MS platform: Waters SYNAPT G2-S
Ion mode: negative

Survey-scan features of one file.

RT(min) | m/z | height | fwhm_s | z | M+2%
6.71 | 509.218 | 1.8e3 | 4 | - | -
6.71 | 478.162 | 1.8e3 | 5 | - | -
6.71 | 825.365 | 1.6e3 | 9 | - | -
6.71 | 473.223 | 1.3e3 | 7 | - | -
6.71 | 372.150 | 1.2e3 | 5 | - | -
6.71 | 396.210 | 1.1e3 | 67 | - | -
6.71 | 443.221 | 9.5e2 | 4 | - | -
6.71 | 440.138 | 9.4e2 | 9 | - | -
6.72 | 985.496 | 4.8e3 | 3 | 1 | -
6.72 | 387.108 | 3.8e3 | 5 | - | -
6.72 | 799.379 | 3.5e3 | 20 | 1 | -
6.72 | 255.114 | 1.8e3 | 9 | - | -
6.72 | 774.286 | 1.8e3 | 4 | - | -
6.72 | 171.102 | 1.6e3 | 9 | - | -
6.72 | 533.296 | 1.5e3 | 12 | - | -
6.72 | 500.275 | 1.3e3 | 6 | - | -
6.72 | 377.160 | 1.2e3 | 87 | - | -
6.72 | 469.229 | 1.1e3 | 6 | - | -
6.72 | 444.205 | 1.0e3 | 25 | - | -
6.74 | 327.217 | 5.8e3 | 9 | 1 | -
6.74 | 486.251 | 5.0e3 | 4 | - | -
6.74 | 343.119 | 2.5e3 | 5 | - | -
6.74 | 395.166 | 2.3e3 | 8 | - | -
6.74 | 454.244 | 2.2e3 | 6 | - | -
6.74 | 476.232 | 2.2e3 | 7 | - | -
6.74 | 317.196 | 1.2e3 | 4 | - | -
6.74 | 376.182 | 1.1e3 | 21 | - | -
6.74 | 481.243 | 1.1e3 | 30 | - | -
6.76 | 298.072 | 8.9e3 | 5 | - | -
6.76 | 135.045 | 7.1e3 | 5 | - | -
6.76 | 401.087 | 6.8e3 | 5 | - | -
6.76 | 481.149 | 3.4e3 | 8 | 1 | -
6.76 | 385.222 | 3.1e3 | 11 | - | -
6.76 | 823.354 | 2.6e3 | 5 | - | -
6.76 | 568.295 | 2.0e3 | 6 | - | -
6.76 | 551.177 | 1.8e3 | 6 | - | -
6.76 | 703.201 | 1.7e3 | 8 | - | -
6.76 | 482.221 | 1.4e3 | 46 | - | -
6.76 | 261.161 | 1.2e3 | 5 | - | -
6.76 | 454.189 | 1.0e3 | 15 | - | -
6.78 | 519.331 | 7.8e3 | 5 | - | -
6.78 | 571.288 | 7.2e3 | 4 | 1 | -
6.78 | 492.242 | 4.3e3 | 6 | 1 | -
6.78 | 275.093 | 4.0e3 | 5 | - | -
6.78 | 407.173 | 3.7e3 | 10 | 1 | -
6.78 | 489.270 | 3.7e3 | 6 | - | -
6.78 | 371.151 | 3.1e3 | 10 | - | -
6.78 | 271.061 | 2.5e3 | 7 | - | -
6.78 | 289.072 | 2.4e3 | 6 | - | -
6.78 | 452.240 | 2.0e3 | 6 | - | -
6.78 | 404.174 | 1.7e3 | 8 | - | -
6.78 | 365.233 | 1.7e3 | 6 | - | -
6.78 | 407.207 | 1.5e3 | 17 | - | -
6.78 | 363.217 | 1.2e3 | 6 | - | -
6.78 | 429.157 | 1.1e3 | 91 | - | -
6.78 | 727.373 | 1.1e3 | 15 | - | -
6.78 | 519.295 | 1.1e3 | 9 | - | -
6.78 | 549.307 | 1.0e3 | 9 | - | -
6.80 | 283.025 | 9.1e3 | 5 | - | -
6.80 | 588.307 | 7.0e3 | 5 | - | -
6.80 | 685.197 | 6.3e3 | 5 | - | -
6.80 | 269.176 | 6.2e3 | 4 | - | -
6.80 | 547.292 | 6.1e3 | 11 | 1 | 27
6.80 | 356.154 | 5.1e3 | 4 | - | -
6.80 | 494.288 | 4.2e3 | 6 | 1 | -
6.80 | 533.309 | 3.8e3 | 6 | 1 | -
6.80 | 503.336 | 2.8e3 | 5 | - | -
6.80 | 460.237 | 2.4e3 | 9 | 1 | -
6.80 | 209.118 | 2.3e3 | 5 | - | -
6.80 | 821.374 | 1.8e3 | 5 | - | -
6.80 | 464.267 | 1.8e3 | 7 | - | -
6.80 | 479.228 | 1.5e3 | 10 | - | -
6.80 | 617.280 | 1.5e3 | 8 | 2 | -
6.80 | 341.103 | 1.4e3 | 9 | - | -
6.80 | 437.171 | 1.2e3 | 8 | - | -
6.80 | 309.134 | 1.1e3 | 6 | - | -
6.80 | 538.283 | 1.1e3 | 24 | - | -
6.80 | 425.180 | 9.9e2 | 22 | - | -
6.82 | 566.276 | 7.7e3 | 5 | - | -
6.82 | 301.035 | 5.6e3 | 5 | - | -
6.82 | 300.027 | 4.3e3 | 3 | - | -
6.82 | 139.113 | 3.6e3 | 6 | - | -
6.82 | 573.271 | 2.1e3 | 7 | - | -
6.82 | 303.217 | 2.1e3 | 7 | - | -
6.82 | 440.174 | 1.5e3 | 5 | - | -
6.82 | 551.318 | 1.4e3 | 7 | - | -
6.82 | 524.268 | 1.3e3 | 18 | - | -
6.82 | 564.310 | 1.1e3 | 13 | - | -
6.82 | 447.201 | 1.0e3 | 8 | - | -
6.82 | 287.093 | 9.7e2 | 4 | - | -
6.84 | 421.259 | 3.8e3 | 4 | - | -
6.84 | 423.194 | 3.2e3 | 4 | - | -
6.84 | 475.257 | 3.1e3 | 6 | - | -
6.84 | 547.238 | 1.5e3 | 4 | - | -
6.84 | 350.166 | 1.4e3 | 10 | - | -
6.84 | 489.246 | 1.4e3 | 7 | - | -
6.84 | 467.265 | 1.2e3 | 4 | - | -
6.84 | 508.271 | 1.1e3 | 29 | - | -
6.84 | 521.349 | 1.0e3 | 11 | - | -
6.86 | 484.273 | 9.5e3 | 4 | - | -
6.86 | 299.056 | 9.3e3 | 5 | - | -
6.86 | 345.098 | 4.5e3 | 5 | - | -
6.86 | 526.283 | 3.7e3 | 4 | - | -
6.86 | 345.007 | 3.5e3 | 4 | - | -
6.86 | 851.384 | 3.1e3 | 4 | 1 | -
6.86 | 366.196 | 3.0e3 | 5 | - | -
6.86 | 567.298 | 2.4e3 | 5 | - | -
6.86 | 411.238 | 2.2e3 | 11 | - | -
6.86 | 477.211 | 2.0e3 | 10 | 1 | -
6.86 | 1035.559 | 1.9e3 | 4 | - | -
6.86 | 559.293 | 1.9e3 | 12 | - | -
6.86 | 747.273 | 1.3e3 | 7 | - | -
6.86 | 532.301 | 1.2e3 | 9 | - | -
6.86 | 864.351 | 9.7e2 | 8 | - | -
6.87 | 494.257 | 8.7e3 | 4 | - | -
6.87 | 777.285 | 6.3e3 | 4 | 1 | -
6.87 | 416.210 | 1.7e3 | 6 | - | -
6.87 | 553.321 | 1.6e3 | 4 | - | -
6.87 | 568.298 | 1.5e3 | 16 | - | -
6.87 | 718.243 | 1.4e3 | 4 | - | -
6.87 | 585.276 | 1.4e3 | 4 | - | -
6.87 | 516.228 | 9.8e2 | 5 | - | -
6.89 | 881.395 | 5.8e3 | 5 | 1 | -
6.89 | 650.258 | 4.2e3 | 5 | - | -
6.89 | 483.245 | 4.2e3 | 4 | - | -
6.89 | 335.090 | 2.5e3 | 5 | - | -
6.89 | 1159.549 | 1.9e3 | 8 | 1 | -
6.89 | 585.267 | 1.2e3 | 16 | - | -
6.89 | 583.216 | 1.1e3 | 5 | - | -
6.89 | 536.267 | 1.1e3 | 7 | - | -
6.89 | 515.230 | 1.0e3 | 10 | - | -
6.91 | 453.204 | 6.6e3 | 9 | 1 | -
6.91 | 957.504 | 3.7e3 | 3 | - | -
6.91 | 349.200 | 3.7e3 | 6 | - | -
6.91 | 390.194 | 3.0e3 | 5 | - | -
6.91 | 367.119 | 1.5e3 | 6 | - | -
6.91 | 663.255 | 1.4e3 | 7 | - | -
6.91 | 353.232 | 1.3e3 | 5 | - | -
6.91 | 523.234 | 9.4e2 | 7 | - | -
6.92 | 865.363 | 8.9e3 | 6 | 1 | 22
6.92 | 541.283 | 5.9e3 | 4 | 1 | -
6.92 | 285.076 | 5.5e3 | 7 | 1 | -
6.92 | 555.262 | 2.6e3 | 4 | - | -
6.92 | 563.307 | 2.4e3 | 16 | - | -
6.92 | 303.087 | 2.3e3 | 4 | - | -
6.92 | 436.274 | 2.3e3 | 4 | - | -
6.92 | 704.328 | 2.2e3 | 3 | - | -
6.92 | 458.221 | 1.9e3 | 15 | - | -
6.92 | 863.349 | 1.5e3 | 15 | - | -
6.92 | 653.338 | 1.3e3 | 17 | - | -
6.92 | 893.359 | 1.2e3 | 13 | - | -
6.92 | 311.092 | 1.2e3 | 4 | - | -
6.92 | 386.163 | 1.1e3 | 14 | - | -
6.92 | 579.270 | 1.0e3 | 4 | - | -
6.92 | 388.179 | 9.4e2 | 11 | - | -
6.94 | 379.176 | 6.0e3 | 39 | 1 | -
6.94 | 557.308 | 4.4e3 | 5 | 1 | -
6.94 | 556.329 | 2.9e3 | 10 | 1 | -
6.94 | 409.222 | 2.4e3 | 36 | 1 | -
6.94 | 525.252 | 2.2e3 | 10 | - | -
6.94 | 259.061 | 1.6e3 | 7 | - | -
6.94 | 363.145 | 1.6e3 | 9 | - | -
6.94 | 481.240 | 1.2e3 | 6 | - | -
6.94 | 387.149 | 1.2e3 | 7 | - | -
6.96 | 393.192 | 8.8e3 | 19 | - | -
6.96 | 510.252 | 7.9e3 | 5 | 1 | -
6.96 | 419.243 | 6.1e3 | 4 | 1 | -
6.96 | 324.087 | 5.6e3 | 4 | - | -
6.96 | 845.312 | 3.2e3 | 7 | - | -
6.96 | 465.249 | 2.2e3 | 6 | - | -
6.96 | 565.283 | 2.0e3 | 7 | - | -
6.96 | 516.303 | 1.5e3 | 8 | - | -
6.96 | 633.363 | 1.4e3 | 7 | - | -
6.96 | 517.231 | 1.2e3 | 11 | - | -
6.99 | 327.217 | 6.0e3 | 9 | 1 | -
6.99 | 507.128 | 6.0e3 | 5 | - | -
6.99 | 415.177 | 3.1e3 | 13 | 1 | -
6.99 | 583.262 | 2.6e3 | 7 | - | -
6.99 | 564.260 | 2.6e3 | 7 | - | -
6.99 | 273.171 | 2.1e3 | 6 | - | -
6.99 | 341.103 | 2.0e3 | 5 | - | -
6.99 | 431.204 | 2.0e3 | 7 | 1 | -
6.99 | 492.288 | 1.6e3 | 20 | - | -
6.99 | 269.139 | 1.5e3 | 9 | - | -
6.99 | 597.270 | 1.4e3 | 12 | - | -
6.99 | 309.206 | 1.0e3 | 17 | - | -
6.99 | 285.171 | 1.0e3 | 9 | - | -
6.99 | 713.318 | 9.7e2 | 7 | - | -
7.00 | 549.305 | 9.3e3 | 5 | 1 | 97
7.00 | 391.179 | 8.7e3 | 13 | 1 | -
7.00 | 435.110 | 6.9e3 | 5 | - | -
7.00 | 421.259 | 4.4e3 | 9 | - | -
7.00 | 491.262 | 4.2e3 | 10 | 1 | -
7.00 | 433.220 | 3.5e3 | 6 | 1 | -
7.00 | 301.201 | 3.1e3 | 7 | - | -
7.00 | 299.020 | 2.4e3 | 8 | - | -
7.00 | 297.040 | 2.1e3 | 6 | - | -
7.00 | 869.336 | 2.1e3 | 6 | 1 | -
7.00 | 413.161 | 1.9e3 | 11 | - | -
7.00 | 677.187 | 1.7e3 | 5 | - | -
